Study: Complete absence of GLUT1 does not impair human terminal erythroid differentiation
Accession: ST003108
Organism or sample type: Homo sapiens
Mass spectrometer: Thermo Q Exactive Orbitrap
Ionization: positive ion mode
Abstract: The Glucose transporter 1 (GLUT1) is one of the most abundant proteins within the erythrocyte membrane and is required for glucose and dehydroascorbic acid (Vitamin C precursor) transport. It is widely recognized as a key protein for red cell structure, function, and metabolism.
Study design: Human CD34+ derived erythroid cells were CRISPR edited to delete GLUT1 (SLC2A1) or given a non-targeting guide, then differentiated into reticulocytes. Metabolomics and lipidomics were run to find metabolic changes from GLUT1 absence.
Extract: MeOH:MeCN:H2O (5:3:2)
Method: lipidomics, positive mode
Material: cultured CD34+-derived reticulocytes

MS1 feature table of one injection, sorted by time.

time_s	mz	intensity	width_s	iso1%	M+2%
8	479.319	1.2e4	7	-	-
8	280.954	9.2e3	7	-	-
8	285.242	8.8e3	7	-	-
8	817.258	8.4e3	6	-	-
8	127.087	7.9e3	5	-	-
8	140.038	7.5e3	6	-	-
8	373.233	7.2e3	5	-	-
8	233.054	8.6e3	6	-	-
8	184.073	7.8e3	7	-	-
10	147.157	7.6e3	6	-	-
22	551.969	1.5e5	6	-	-
22	422.923	1.4e5	5	-	-
22	384.966	1.4e5	8	-	-
22	360.958	1.3e5	17	-	-
23	450.018	1.6e5	9	-	-
23	348.070	1.5e5	14	-	-
23	439.188	1.3e5	17	-	-
23	281.952	8.8e4	17	-	-
23	130.050	7.7e4	12	-	-
24	140.068	1.5e5	15	-	-
24	289.980	1.2e5	15	-	-
24	299.157	1.1e5	14	-	-
24	304.066	7.8e4	14	-	-
24	664.116	6.8e4	10	-	-
24	309.095	6.5e4	19	-	-
25	503.160	1.7e5	4	-	-
25	261.109	1.2e5	4	-	-
27	415.152	1.1e5	14	-	-
27	505.199	1.1e5	14	-	-
27	168.990	7.3e4	30	-	-
27	252.163	6.2e4	19	-	-
27	170.094	4.9e4	56	-	-
27	225.058	4.8e4	48	-	-
27	341.004	4.7e4	26	-	-
27	487.188	3.7e4	10	-	-
29	352.248	1.4e5	4	-	-
29	467.204	1.3e5	6	-	-
29	457.199	1.2e5	15	-	-
31	221.117	1.4e5	7	-	-
31	423.214	7.1e4	23	-	-
